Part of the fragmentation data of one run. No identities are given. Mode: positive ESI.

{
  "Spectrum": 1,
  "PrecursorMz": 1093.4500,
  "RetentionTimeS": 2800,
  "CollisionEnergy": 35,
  "msms": [[1892.480,61],[1956.258,149],[1961.186,104],[1979.712,76],[1985.756,376],[1994.861,67],[1999.048,10000],[1999.719,52]]
}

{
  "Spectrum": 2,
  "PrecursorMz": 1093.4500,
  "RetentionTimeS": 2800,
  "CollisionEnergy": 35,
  "msms": [[924.774,1690],[977.475,1865],[995.838,2692],[1026.584,1647],[1032.711,7696],[1061.011,8006],[1066.012,1983],[1077.079,10000]]
}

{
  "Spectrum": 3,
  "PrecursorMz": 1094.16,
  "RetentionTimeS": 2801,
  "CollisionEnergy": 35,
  "msms": [[1032.518,10000],[1060.966,4390],[1062.055,2652],[1065.250,2358],[1072.366,3970],[1076.947,8836]]
}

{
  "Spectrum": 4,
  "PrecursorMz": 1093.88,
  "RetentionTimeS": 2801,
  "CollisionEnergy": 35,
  "msms": [[1060.551,5346],[1065.418,8921],[1074.167,8602],[1077.029,10000]]
}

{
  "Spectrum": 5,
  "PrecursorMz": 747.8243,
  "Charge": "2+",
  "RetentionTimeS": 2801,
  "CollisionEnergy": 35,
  "msms": [[591.249,3245],[596.430,2520],[654.777,2520],[690.115,3979],[704.580,2325],[720.544,1526],[785.506,4912],[791.201,2874],[875.794,2029],[880.428,5103],[892.562,3083],[904.347,3867],[914.639,3481],[972.100,1526],[1051.290,7100],[1067.814,1632],[1308.225,1707],[1379.422,10000]]
}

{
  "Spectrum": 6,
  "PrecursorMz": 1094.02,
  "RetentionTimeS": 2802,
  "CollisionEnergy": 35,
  "msms": [[609.409,1505],[949.770,2449],[977.575,1661],[995.747,10000]]
}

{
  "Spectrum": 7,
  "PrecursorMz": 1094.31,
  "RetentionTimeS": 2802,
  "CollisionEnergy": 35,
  "msms": [[995.745,3810],[1032.451,6238],[1058.233,2278],[1060.932,9384],[1065.321,6446],[1076.871,10000]]
}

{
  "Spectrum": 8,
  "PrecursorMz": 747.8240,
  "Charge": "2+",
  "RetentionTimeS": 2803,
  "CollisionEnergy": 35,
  "msms": [[329.230,477],[589.291,767],[591.288,1743],[672.332,638],[681.416,1310],[690.222,4563],[704.353,897],[720.280,910],[775.701,678],[791.133,1450],[904.248,3000],[906.328,616],[955.657,599],[1035.547,456],[1051.250,3091],[1237.287,602],[1308.547,1710],[1379.330,10000]]
}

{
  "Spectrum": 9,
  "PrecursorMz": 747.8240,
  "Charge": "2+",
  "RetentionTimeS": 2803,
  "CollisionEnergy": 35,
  "msms": [[443.935,586],[589.285,367],[591.304,1960],[681.461,644],[690.329,2542],[704.251,1236],[720.248,649],[730.004,719],[791.280,1943],[904.154,3850],[905.295,562],[1035.531,331],[1051.320,2040],[1052.449,368],[1108.085,337],[1308.294,1135],[1379.332,10000],[1380.259,2256]]
}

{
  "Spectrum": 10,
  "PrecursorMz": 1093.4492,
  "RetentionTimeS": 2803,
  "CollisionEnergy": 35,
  "msms": [[1032.744,8756],[1061.028,10000],[1065.266,2553],[1065.916,1803],[1076.879,9686],[1077.842,1760]]
}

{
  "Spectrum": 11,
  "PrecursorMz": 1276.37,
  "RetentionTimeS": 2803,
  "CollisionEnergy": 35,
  "msms": [[621.917,803],[898.656,834],[958.178,627],[1094.597,991],[1151.792,2244],[1152.725,656],[1154.921,630],[1192.969,915],[1202.601,1357],[1213.151,2357],[1237.694,7031],[1238.769,10000],[1239.782,1464],[1242.600,1271],[1243.576,891],[1251.610,660],[1256.258,1719],[1256.891,746]]
}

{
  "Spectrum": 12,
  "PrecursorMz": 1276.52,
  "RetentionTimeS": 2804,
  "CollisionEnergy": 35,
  "msms": [[731.115,781],[898.637,627],[958.316,790],[1089.570,851],[1094.683,1300],[1127.266,907],[1151.765,2428],[1152.830,1313],[1179.390,555],[1187.171,785],[1202.821,796],[1212.963,1996],[1232.994,626],[1237.648,6255],[1238.901,10000],[1242.653,1498],[1243.466,631],[1256.452,5225]]
}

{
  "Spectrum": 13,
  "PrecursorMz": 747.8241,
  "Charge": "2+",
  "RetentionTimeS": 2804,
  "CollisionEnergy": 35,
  "msms": [[333.358,3269],[381.935,7754],[453.553,8740],[462.321,6987],[534.619,3608],[535.466,8887],[539.944,4382],[561.895,5181],[641.962,2178],[644.977,1877],[648.718,3105],[659.321,2524],[819.320,7646],[984.848,3792],[1033.585,2507],[1379.283,1691],[1444.628,10000],[1493.718,1196]]
}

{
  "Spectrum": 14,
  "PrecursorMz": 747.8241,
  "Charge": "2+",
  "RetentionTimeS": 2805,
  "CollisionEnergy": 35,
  "msms": [[444.169,613],[476.218,654],[589.232,598],[591.332,2776],[672.419,766],[690.313,3396],[704.013,828],[704.622,659],[720.223,989],[775.178,775],[791.211,1508],[904.274,4592],[906.124,801],[1051.240,2507],[1237.204,530],[1308.329,1283],[1379.348,10000],[1380.526,1552]]
}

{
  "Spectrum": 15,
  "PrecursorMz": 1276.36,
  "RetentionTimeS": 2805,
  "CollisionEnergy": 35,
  "msms": [[622.253,639],[742.368,628],[958.359,1410],[1094.730,1295],[1095.911,632],[1151.644,2854],[1152.788,872],[1154.629,1044],[1187.360,683],[1202.510,630],[1213.084,2693],[1236.393,959],[1237.620,3577],[1238.868,10000],[1239.716,969],[1242.690,1337],[1243.743,645],[1256.234,2321]]
}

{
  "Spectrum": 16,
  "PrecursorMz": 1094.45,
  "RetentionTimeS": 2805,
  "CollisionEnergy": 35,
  "msms": [[958.593,2078],[989.719,2411],[995.716,1531],[1032.828,2481],[1060.978,9519],[1061.968,1864],[1065.178,3515],[1077.098,10000]]
}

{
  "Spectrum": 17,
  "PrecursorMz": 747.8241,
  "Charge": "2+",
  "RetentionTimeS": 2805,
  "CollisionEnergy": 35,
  "msms": [[589.266,932],[591.328,1783],[592.297,1111],[672.857,670],[681.624,1208],[690.642,4106],[705.465,688],[775.216,617],[791.307,1086],[904.330,2764],[905.344,2230],[1051.173,1102],[1052.303,2435],[1238.303,690],[1309.261,934],[1362.398,992],[1379.540,2625],[1380.348,10000]]
}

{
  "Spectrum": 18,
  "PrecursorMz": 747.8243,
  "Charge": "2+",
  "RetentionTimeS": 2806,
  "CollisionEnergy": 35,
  "msms": [[444.083,759],[476.210,557],[589.129,639],[591.240,2527],[681.327,747],[690.172,2356],[704.274,1039],[775.250,654],[791.314,1829],[904.268,3879],[906.348,673],[1051.235,2368],[1108.326,624],[1237.411,731],[1308.283,1359],[1361.555,568],[1379.320,10000],[1380.448,1287]]
}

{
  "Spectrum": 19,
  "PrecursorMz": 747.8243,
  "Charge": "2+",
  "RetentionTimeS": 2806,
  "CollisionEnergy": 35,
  "msms": [[444.228,537],[591.248,1356],[592.327,984],[672.584,547],[681.852,959],[690.678,2455],[704.280,1041],[705.393,931],[791.181,1147],[792.169,511],[904.244,2017],[905.307,1887],[1051.200,1281],[1052.257,2778],[1308.868,660],[1309.540,734],[1379.357,1313],[1380.308,10000]]
}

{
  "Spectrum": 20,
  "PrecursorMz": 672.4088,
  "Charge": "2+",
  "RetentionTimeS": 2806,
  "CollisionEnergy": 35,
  "msms": [[566.889,200],[588.821,286],[610.907,290],[619.829,249],[632.879,212],[641.843,411],[655.276,10000],[655.942,235]]
}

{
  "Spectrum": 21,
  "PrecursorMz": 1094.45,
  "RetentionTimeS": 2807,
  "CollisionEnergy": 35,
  "msms": [[962.758,1397],[1032.672,7460],[1060.871,3986],[1062.729,1148],[1065.878,1267],[1077.006,10000]]
}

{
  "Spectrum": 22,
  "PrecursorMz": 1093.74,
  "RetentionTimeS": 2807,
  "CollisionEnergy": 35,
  "msms": [[1071.254,10000]]
}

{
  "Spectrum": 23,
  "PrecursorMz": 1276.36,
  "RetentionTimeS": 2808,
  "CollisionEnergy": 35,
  "msms": [[1094.731,994],[1151.747,2091],[1152.899,1230],[1154.897,1132],[1187.043,873],[1212.938,1882],[1232.932,1064],[1235.660,1430],[1237.504,4839],[1238.790,10000],[1239.598,1234],[1242.533,1229],[1256.424,3537],[1258.528,1277]]
}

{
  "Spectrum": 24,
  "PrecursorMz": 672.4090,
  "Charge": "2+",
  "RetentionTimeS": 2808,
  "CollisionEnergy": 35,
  "msms": [[610.828,318],[619.905,290],[621.859,237],[633.453,210],[655.306,10000]]
}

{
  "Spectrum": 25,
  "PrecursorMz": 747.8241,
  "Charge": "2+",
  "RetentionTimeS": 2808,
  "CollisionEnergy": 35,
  "msms": [[591.340,1830],[592.358,1675],[655.279,732],[681.741,910],[690.710,3955],[791.159,1613],[792.125,1469],[904.460,3159],[905.346,3237],[906.407,1282],[907.390,1187],[1051.187,1146],[1052.368,3391],[1237.987,748],[1309.203,1858],[1379.760,4534],[1380.415,10000],[1381.508,1665]]
}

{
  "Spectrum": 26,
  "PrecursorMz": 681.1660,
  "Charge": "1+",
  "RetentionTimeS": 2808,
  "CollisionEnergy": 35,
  "msms": [[271.147,3701],[519.114,10000],[621.878,251],[643.953,236]]
}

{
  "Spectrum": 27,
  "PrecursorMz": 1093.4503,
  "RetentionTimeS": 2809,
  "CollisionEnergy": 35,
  "msms": [[1029.041,7120],[1070.462,10000]]
}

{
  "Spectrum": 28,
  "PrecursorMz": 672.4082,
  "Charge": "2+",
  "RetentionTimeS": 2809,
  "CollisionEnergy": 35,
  "msms": [[610.853,347],[619.796,212],[641.937,255],[655.284,10000]]
}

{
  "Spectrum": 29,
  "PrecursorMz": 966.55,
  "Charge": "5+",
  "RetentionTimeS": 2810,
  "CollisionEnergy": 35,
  "msms": [[920.084,5903],[983.006,2644],[1036.934,3149],[1037.652,1926],[1069.851,2128],[1097.511,2688],[1123.209,2976],[1216.261,3892],[1245.214,2263],[1866.191,2427],[1903.523,4480],[1907.632,4214],[1917.536,3872],[1970.868,5244],[1978.885,4673],[1983.346,10000],[1987.808,8389],[1997.251,6704]]
}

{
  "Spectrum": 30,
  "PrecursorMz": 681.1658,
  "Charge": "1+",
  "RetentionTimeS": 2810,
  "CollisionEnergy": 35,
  "msms": [[271.104,3591],[432.911,250],[519.116,10000]]
}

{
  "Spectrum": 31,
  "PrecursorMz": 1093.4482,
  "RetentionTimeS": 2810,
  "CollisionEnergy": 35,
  "msms": [[995.570,6619],[1007.490,6332],[1053.850,10000]]
}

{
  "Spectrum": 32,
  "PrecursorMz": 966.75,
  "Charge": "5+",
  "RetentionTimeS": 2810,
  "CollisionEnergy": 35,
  "msms": [[920.331,2568],[934.345,2023],[942.892,2137],[983.576,1426],[1022.388,1443],[1037.595,1434],[1097.568,1667],[1123.050,2340],[1150.160,1682],[1226.448,1984],[1913.545,3179],[1955.238,5640],[1976.597,2788],[1980.180,4360],[1987.920,2561],[1988.691,3501],[1990.096,7886],[1996.125,10000]]
}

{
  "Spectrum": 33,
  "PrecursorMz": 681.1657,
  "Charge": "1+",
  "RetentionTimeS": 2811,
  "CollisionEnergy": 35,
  "msms": [[271.062,3606],[433.076,229],[519.129,10000]]
}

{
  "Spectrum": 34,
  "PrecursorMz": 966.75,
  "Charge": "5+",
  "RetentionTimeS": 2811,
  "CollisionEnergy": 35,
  "msms": [[842.585,1143],[920.083,5132],[934.251,2729],[942.944,5391],[983.281,1843],[1080.015,1660],[1097.854,3518],[1123.264,2627],[1150.323,1257],[1188.604,1818],[1215.990,1935],[1226.359,1509],[1898.932,2942],[1948.011,2534],[1958.110,3176],[1964.577,10000],[1993.727,1134],[1996.501,1719]]
}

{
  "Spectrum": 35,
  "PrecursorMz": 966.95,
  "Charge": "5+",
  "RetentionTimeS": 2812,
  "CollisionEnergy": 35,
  "msms": [[842.744,3367],[891.840,2002],[920.137,10000],[934.467,4124],[943.055,6172],[983.291,1960],[1022.466,3291],[1080.399,2549],[1097.776,3384],[1122.822,1770],[1123.485,4556],[1150.344,2676],[1188.867,2225],[1226.456,3054],[1245.287,2959],[1948.619,5508],[1963.963,7769],[1986.621,4141]]
}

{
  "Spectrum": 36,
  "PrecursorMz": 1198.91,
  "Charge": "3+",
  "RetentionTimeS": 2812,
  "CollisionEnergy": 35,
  "msms": [[1160.924,629],[1262.918,720],[1804.184,3708],[1808.037,762],[1851.943,1038],[1853.486,6436],[1877.068,864],[1885.686,1244],[1901.960,1013],[1919.105,1237],[1929.599,1066],[1955.795,2177],[1961.405,8521],[1975.455,3938],[1990.665,10000],[1991.454,3010],[1995.077,565],[1999.332,1471]]
}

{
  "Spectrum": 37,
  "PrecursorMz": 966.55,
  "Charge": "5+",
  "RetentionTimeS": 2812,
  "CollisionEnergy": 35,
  "msms": [[913.999,1815],[919.504,1874],[950.572,1832],[1077.425,3181],[1215.738,2220],[1892.527,4172],[1916.683,4851],[1926.051,7441],[1945.818,3591],[1957.070,2688],[1961.069,4702],[1965.098,2279],[1974.366,1877],[1977.338,10000],[1978.777,2362],[1979.967,2135],[1986.328,2076],[1992.156,6748]]
}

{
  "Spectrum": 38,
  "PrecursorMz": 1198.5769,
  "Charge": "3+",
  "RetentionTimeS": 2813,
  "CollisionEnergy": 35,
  "msms": [[1479.291,800],[1590.336,1035],[1794.236,1183],[1848.334,2754],[1866.413,1422],[1874.562,1266],[1900.990,4407],[1917.585,951],[1931.395,798],[1952.590,2910],[1955.265,1959],[1957.842,1069],[1971.395,1555],[1972.254,1537],[1982.774,1057],[1984.892,10000],[1992.957,6128],[1996.374,728]]
}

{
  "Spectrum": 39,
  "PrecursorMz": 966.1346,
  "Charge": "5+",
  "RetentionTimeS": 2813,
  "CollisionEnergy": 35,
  "msms": [[842.957,3223],[920.412,5923],[934.077,3286],[942.796,5244],[983.464,2661],[1022.265,2610],[1123.172,3684],[1150.044,2142],[1188.695,2595],[1226.127,4004],[1245.462,2316],[1822.588,4009],[1915.888,5850],[1933.335,4473],[1957.682,10000],[1981.158,5503],[1986.518,2291],[1996.962,5195]]
}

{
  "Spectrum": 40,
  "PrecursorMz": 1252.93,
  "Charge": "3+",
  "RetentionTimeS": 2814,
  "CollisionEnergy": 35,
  "msms": [[1876.531,7090],[1892.281,1041],[1917.676,1315],[1922.261,5029],[1933.770,2028],[1936.490,9370],[1950.328,1147],[1967.104,1282],[1969.056,3203],[1973.325,7061],[1976.762,1511],[1977.448,1722],[1985.679,8936],[1986.521,10000],[1992.001,1649],[1994.948,7720],[1996.066,5483],[1997.439,4058]]
}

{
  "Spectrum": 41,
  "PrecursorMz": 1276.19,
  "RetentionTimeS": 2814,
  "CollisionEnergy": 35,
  "msms": [[738.387,1688],[898.698,1934],[1034.935,1733],[1069.015,2031],[1078.101,4441],[1087.182,2703],[1151.798,4250],[1167.066,1787],[1176.226,2913],[1184.986,6641],[1185.667,1943],[1187.611,2256],[1192.812,1880],[1213.076,5869],[1237.506,4402],[1238.724,10000],[1256.137,6387],[1258.086,1854]]
}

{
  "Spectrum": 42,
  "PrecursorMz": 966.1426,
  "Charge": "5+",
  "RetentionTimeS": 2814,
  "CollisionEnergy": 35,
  "msms": [[920.118,1658],[934.057,3728],[942.974,2659],[1022.314,2050],[1036.480,1337],[1080.297,1409],[1123.266,2351],[1150.177,2646],[1151.606,1692],[1226.083,2159],[1245.333,1896],[1898.422,1810],[1920.400,3049],[1968.603,5249],[1971.163,1422],[1986.217,8232],[1989.042,10000],[1998.770,2236]]
}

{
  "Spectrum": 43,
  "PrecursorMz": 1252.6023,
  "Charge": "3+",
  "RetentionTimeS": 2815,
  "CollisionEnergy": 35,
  "msms": [[951.208,394],[1175.719,607],[1236.721,670],[1352.166,753],[1766.748,426],[1824.187,410],[1907.468,730],[1927.314,840],[1929.764,535],[1945.760,503],[1961.805,1056],[1963.011,617],[1966.279,10000],[1976.151,577],[1983.231,734],[1987.515,731],[1989.502,492],[1996.398,882]]
}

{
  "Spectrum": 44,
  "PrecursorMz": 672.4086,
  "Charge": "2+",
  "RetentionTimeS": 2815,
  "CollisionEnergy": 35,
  "msms": [[566.908,258],[610.975,447],[619.997,285],[633.186,261],[641.999,353],[655.452,10000]]
}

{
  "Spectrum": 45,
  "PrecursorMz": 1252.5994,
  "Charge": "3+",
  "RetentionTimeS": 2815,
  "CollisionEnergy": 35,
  "msms": [[1796.521,2035],[1828.617,1401],[1854.582,3655],[1917.626,1991],[1930.664,7231],[1933.945,3000],[1943.081,2947],[1944.355,7749],[1955.501,1986],[1958.294,2234],[1958.947,1583],[1966.110,10000],[1969.817,3257],[1976.558,2173],[1983.532,2024],[1986.137,2827],[1994.903,4380],[1997.823,1587]]
}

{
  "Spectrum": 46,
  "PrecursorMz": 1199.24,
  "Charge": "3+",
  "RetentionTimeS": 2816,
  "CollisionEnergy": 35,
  "msms": [[1173.020,471],[1185.762,506],[1378.798,579],[1590.373,561],[1801.382,606],[1885.780,1327],[1905.884,611],[1913.078,5376],[1928.953,1230],[1949.402,1049],[1950.242,2073],[1951.431,1450],[1953.338,7466],[1960.655,701],[1965.646,10000],[1970.832,4185],[1981.667,721],[1985.579,875]]
}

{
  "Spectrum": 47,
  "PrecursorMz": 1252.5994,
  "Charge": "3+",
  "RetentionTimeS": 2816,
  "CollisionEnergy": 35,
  "msms": [[951.271,2487],[1115.034,2671],[1209.417,2683],[1662.947,4521],[1671.165,2747],[1671.912,10000],[1776.892,2837],[1855.959,2310],[1881.867,9761],[1883.551,4973],[1910.909,2438],[1928.248,6094],[1950.872,7993],[1951.911,7959],[1961.892,4697],[1963.294,4475],[1995.508,7588],[1999.796,2634]]
}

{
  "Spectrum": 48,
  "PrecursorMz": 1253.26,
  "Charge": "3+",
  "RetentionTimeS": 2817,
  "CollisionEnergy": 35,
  "msms": [[1344.846,1235],[1843.289,1782],[1868.481,1060],[1875.463,2152],[1929.756,1665],[1935.109,5850],[1936.945,10000],[1945.553,1260],[1948.750,1588],[1952.613,1136],[1966.536,7471],[1978.951,891],[1979.981,1523],[1985.033,880],[1986.203,1473],[1989.494,2754],[1994.930,1045],[1996.714,1875]]
}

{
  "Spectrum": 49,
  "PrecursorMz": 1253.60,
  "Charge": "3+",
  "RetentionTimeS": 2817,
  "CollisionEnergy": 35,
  "msms": [[1198.550,777],[1209.982,757],[1230.005,1295],[1309.655,1060],[1383.399,791],[1385.813,771],[1662.858,2261],[1671.662,3074],[1909.277,4463],[1963.998,1565],[1969.637,2002],[1972.034,853],[1973.389,3418],[1979.986,10000],[1982.237,1375],[1990.043,1116],[1995.943,1821],[1998.861,7886]]
}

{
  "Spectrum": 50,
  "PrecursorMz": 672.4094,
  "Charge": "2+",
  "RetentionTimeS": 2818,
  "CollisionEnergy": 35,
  "msms": [[567.025,234],[588.990,249],[611.323,309],[641.920,250],[655.477,10000]]
}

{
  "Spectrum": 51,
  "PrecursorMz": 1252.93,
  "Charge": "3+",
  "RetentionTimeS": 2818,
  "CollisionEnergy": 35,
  "msms": [[929.108,1021],[1143.491,1165],[1224.228,955],[1342.394,854],[1349.456,1238],[1888.215,1068],[1892.332,1230],[1894.253,10000],[1899.564,1403],[1923.035,3201],[1928.811,4885],[1945.874,822],[1957.927,1818],[1970.998,2319],[1980.768,3550],[1992.032,8740],[1994.618,1495],[1999.003,7285]]
}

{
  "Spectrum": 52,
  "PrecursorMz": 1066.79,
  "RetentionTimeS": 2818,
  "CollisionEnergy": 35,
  "msms": [[449.143,878],[451.893,698],[670.475,551],[709.655,1921],[867.272,590],[868.495,506],[899.118,4041],[905.549,1700],[960.738,10000],[970.689,9712],[973.595,2734],[996.395,1364],[1030.150,590],[1030.817,554],[1043.010,1371],[1048.507,1592],[1050.638,4468],[1053.431,610]]
}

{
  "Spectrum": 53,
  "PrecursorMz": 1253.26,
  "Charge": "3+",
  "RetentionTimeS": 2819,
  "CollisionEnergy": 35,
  "msms": [[1375.418,1322],[1817.991,1259],[1840.951,1619],[1868.175,1473],[1883.921,8599],[1909.281,1532],[1911.468,7866],[1928.365,990],[1932.424,1014],[1934.328,1837],[1939.375,2791],[1944.211,1135],[1949.205,1803],[1952.495,10000],[1957.569,1503],[1970.627,2837],[1980.690,2046],[1990.095,947]]
}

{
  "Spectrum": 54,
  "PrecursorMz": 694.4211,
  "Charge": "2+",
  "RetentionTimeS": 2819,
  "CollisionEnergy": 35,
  "msms": [[588.880,295],[620.810,200],[633.002,403],[655.282,254],[663.803,218],[677.323,10000]]
}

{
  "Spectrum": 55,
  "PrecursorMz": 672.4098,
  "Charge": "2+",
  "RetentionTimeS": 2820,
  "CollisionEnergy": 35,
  "msms": [[566.926,383],[611.576,363],[620.003,241],[633.028,291],[641.987,221],[655.422,10000]]
}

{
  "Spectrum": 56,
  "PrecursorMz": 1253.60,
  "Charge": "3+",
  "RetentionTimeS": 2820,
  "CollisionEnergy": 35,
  "msms": [[1363.373,2144],[1663.394,1448],[1671.696,2491],[1822.021,1536],[1848.054,1858],[1850.835,1390],[1881.426,1874],[1884.089,2673],[1912.816,3721],[1918.515,2159],[1965.299,7925],[1966.392,7700],[1972.793,3193],[1977.989,2296],[1990.754,10000],[1993.353,1578],[1997.204,1820],[1998.800,5864]]
}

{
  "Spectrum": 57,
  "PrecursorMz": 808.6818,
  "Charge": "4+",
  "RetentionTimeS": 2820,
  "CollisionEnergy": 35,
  "msms": [[683.889,3403],[740.677,5015],[784.585,2971],[794.287,2769],[877.162,9399],[924.589,3403],[933.865,10000],[990.263,4275],[991.095,2612],[1090.758,4546],[1155.388,4521],[1190.468,3704],[1932.104,2717],[1934.552,4954],[1954.312,3523],[1975.654,3828],[1992.313,3359],[1994.486,5220]]
}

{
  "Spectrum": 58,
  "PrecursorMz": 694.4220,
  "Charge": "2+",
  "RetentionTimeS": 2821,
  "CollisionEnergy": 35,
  "msms": [[566.951,218],[610.849,233],[633.015,660],[655.259,441],[663.973,207],[677.310,10000],[833.963,350]]
}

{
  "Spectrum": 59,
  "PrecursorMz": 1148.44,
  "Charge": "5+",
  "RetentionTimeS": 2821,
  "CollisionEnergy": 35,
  "msms": [[1111.725,2334],[1266.075,2238],[1297.167,1462],[1840.705,1371],[1845.041,1289],[1929.791,1658],[1932.867,3726],[1938.682,1153],[1945.546,1337],[1961.075,1272],[1968.300,6001],[1972.982,10000],[1974.129,1864],[1975.878,6074],[1978.182,2208],[1983.037,1184],[1989.650,1133],[1991.002,1103]]
}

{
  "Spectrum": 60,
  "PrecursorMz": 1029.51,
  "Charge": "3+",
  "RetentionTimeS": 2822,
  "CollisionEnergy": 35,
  "msms": [[1119.815,948],[1853.202,728],[1895.324,890],[1898.846,1039],[1925.032,1340],[1940.209,1954],[1945.262,2815],[1963.214,1122],[1980.363,1503],[1982.053,835],[1982.734,10000],[1984.120,2517],[1988.641,4558],[1991.101,1300],[1992.000,6465],[1993.841,9927],[1995.840,1346],[1999.282,1198]]
}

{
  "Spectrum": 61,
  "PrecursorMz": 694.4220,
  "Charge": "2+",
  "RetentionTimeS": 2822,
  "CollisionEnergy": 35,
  "msms": [[610.975,231],[633.087,401],[642.115,249],[663.906,238],[677.473,10000]]
}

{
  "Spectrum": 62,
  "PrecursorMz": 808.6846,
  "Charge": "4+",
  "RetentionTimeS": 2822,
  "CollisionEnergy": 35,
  "msms": [[773.343,859],[784.451,958],[877.003,1411],[933.743,2120],[1145.959,1205],[1830.643,1143],[1901.113,995],[1960.739,3235],[1962.724,2181],[1969.818,3892],[1970.593,4126],[1973.197,10000],[1982.583,4097],[1987.631,9067],[1992.037,1454],[1993.610,9658],[1994.520,1237],[1996.115,993]]
}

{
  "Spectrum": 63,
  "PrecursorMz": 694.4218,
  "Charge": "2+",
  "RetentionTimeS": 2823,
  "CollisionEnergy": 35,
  "msms": [[544.842,233],[589.081,215],[610.781,277],[632.983,424],[641.851,327],[655.195,216],[663.784,315],[677.273,10000]]
}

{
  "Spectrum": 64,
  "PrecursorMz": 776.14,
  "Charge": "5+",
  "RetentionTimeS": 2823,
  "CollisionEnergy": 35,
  "msms": [[749.687,640],[901.630,720],[902.975,755],[927.195,2491],[936.994,6489],[940.477,984],[941.459,1522],[944.730,10000],[945.397,8633],[951.990,4114],[1850.529,1010],[1855.470,1461],[1915.302,1339],[1965.964,2776],[1972.164,667],[1981.979,4243],[1988.836,1798],[1998.959,1343]]
}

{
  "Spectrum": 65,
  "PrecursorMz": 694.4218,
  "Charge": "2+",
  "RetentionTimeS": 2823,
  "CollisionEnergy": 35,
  "msms": [[611.152,343],[633.032,505],[642.023,432],[663.934,207],[677.459,10000]]
}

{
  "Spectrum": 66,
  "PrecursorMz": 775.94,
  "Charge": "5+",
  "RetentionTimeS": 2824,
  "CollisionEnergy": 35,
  "msms": [[755.638,436],[901.341,533],[902.440,346],[927.026,951],[936.878,2793],[940.305,406],[941.240,827],[944.965,10000],[951.477,722],[952.100,2043],[1941.038,773],[1946.324,325],[1960.301,1425],[1961.774,409],[1968.455,528],[1973.127,433],[1996.582,364],[1998.692,798]]
}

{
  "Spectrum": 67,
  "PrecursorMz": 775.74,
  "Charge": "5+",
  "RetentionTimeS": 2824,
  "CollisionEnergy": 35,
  "msms": [[755.782,360],[902.028,374],[927.051,1375],[932.918,453],[936.792,3528],[937.952,369],[940.317,354],[941.164,467],[944.770,10000],[945.474,381],[947.530,364],[951.975,2155],[1869.232,575],[1972.552,703],[1973.836,1754],[1988.429,865],[1990.710,610],[1995.840,402]]
}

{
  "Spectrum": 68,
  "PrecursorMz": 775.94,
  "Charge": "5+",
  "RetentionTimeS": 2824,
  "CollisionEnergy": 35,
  "msms": [[755.365,326],[760.833,355],[912.753,315],[927.130,1133],[932.815,506],[936.916,2764],[937.890,447],[940.592,312],[941.493,856],[944.905,10000],[946.133,265],[951.897,2756],[1952.022,489],[1955.232,321],[1959.582,317],[1963.500,679],[1964.852,311],[1992.007,674]]
}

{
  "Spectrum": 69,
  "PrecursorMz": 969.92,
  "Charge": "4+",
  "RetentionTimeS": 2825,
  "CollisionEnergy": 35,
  "msms": [[916.043,1400],[918.838,1921],[923.317,10000],[939.928,1318],[944.881,2141],[952.127,1779],[957.960,1345],[958.643,1360],[1139.308,1334],[1186.989,1544],[1191.879,1274],[1192.806,1181],[1201.120,4778],[1201.788,5205],[1202.502,1696],[1253.926,1265],[1260.042,1675],[1999.821,1276]]
}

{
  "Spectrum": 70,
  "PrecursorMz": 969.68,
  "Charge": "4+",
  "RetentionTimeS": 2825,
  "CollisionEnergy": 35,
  "msms": [[918.793,3250],[923.171,10000],[937.202,1934],[940.204,1802],[944.594,1801],[958.141,2181],[1139.725,2144],[1192.097,3416],[1201.147,4927],[1201.903,9009],[1259.613,4028],[1877.508,2101],[1958.029,1600],[1979.747,5864],[1982.911,3943],[1985.994,3206],[1994.572,3335],[1995.432,3076]]
}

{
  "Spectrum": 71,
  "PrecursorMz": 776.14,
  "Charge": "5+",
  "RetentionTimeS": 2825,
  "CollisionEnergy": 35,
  "msms": [[750.364,453],[755.968,461],[760.975,341],[894.378,320],[922.980,341],[927.242,983],[937.044,3342],[938.181,320],[941.663,419],[945.008,10000],[952.064,2191],[1856.284,396],[1983.684,311],[1990.512,477],[1992.235,453],[1994.700,417],[1996.242,329],[1997.435,724]]
}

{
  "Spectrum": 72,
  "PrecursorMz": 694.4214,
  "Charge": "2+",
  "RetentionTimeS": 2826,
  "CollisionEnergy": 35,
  "msms": [[611.078,279],[624.387,204],[633.042,600],[641.844,324],[655.537,213],[664.045,367],[677.437,10000]]
}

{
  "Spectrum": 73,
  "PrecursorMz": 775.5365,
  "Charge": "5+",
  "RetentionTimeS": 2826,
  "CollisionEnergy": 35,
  "msms": [[733.271,229],[749.724,367],[755.981,398],[894.163,282],[912.110,270],[927.260,779],[933.446,225],[936.912,3604],[940.196,437],[941.409,540],[944.884,10000],[951.927,2233],[1921.790,278],[1942.158,262],[1969.910,226],[1977.915,291],[1990.462,280],[1997.870,468]]
}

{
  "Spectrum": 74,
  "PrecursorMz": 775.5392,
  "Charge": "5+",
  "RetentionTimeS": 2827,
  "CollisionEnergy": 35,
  "msms": [[749.928,330],[756.206,374],[760.935,321],[766.723,323],[901.738,339],[927.197,1204],[930.003,233],[936.621,1603],[937.249,1852],[940.564,401],[941.389,267],[945.030,10000],[952.079,2539],[1904.216,304],[1976.417,264],[1986.492,602],[1991.489,594],[1997.711,374]]
}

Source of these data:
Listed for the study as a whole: food metagenome, blank sample
MS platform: LTQ-FT (Thermo Fisher Scientific)
Run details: food: Pork hum; organism: food metagenome
Data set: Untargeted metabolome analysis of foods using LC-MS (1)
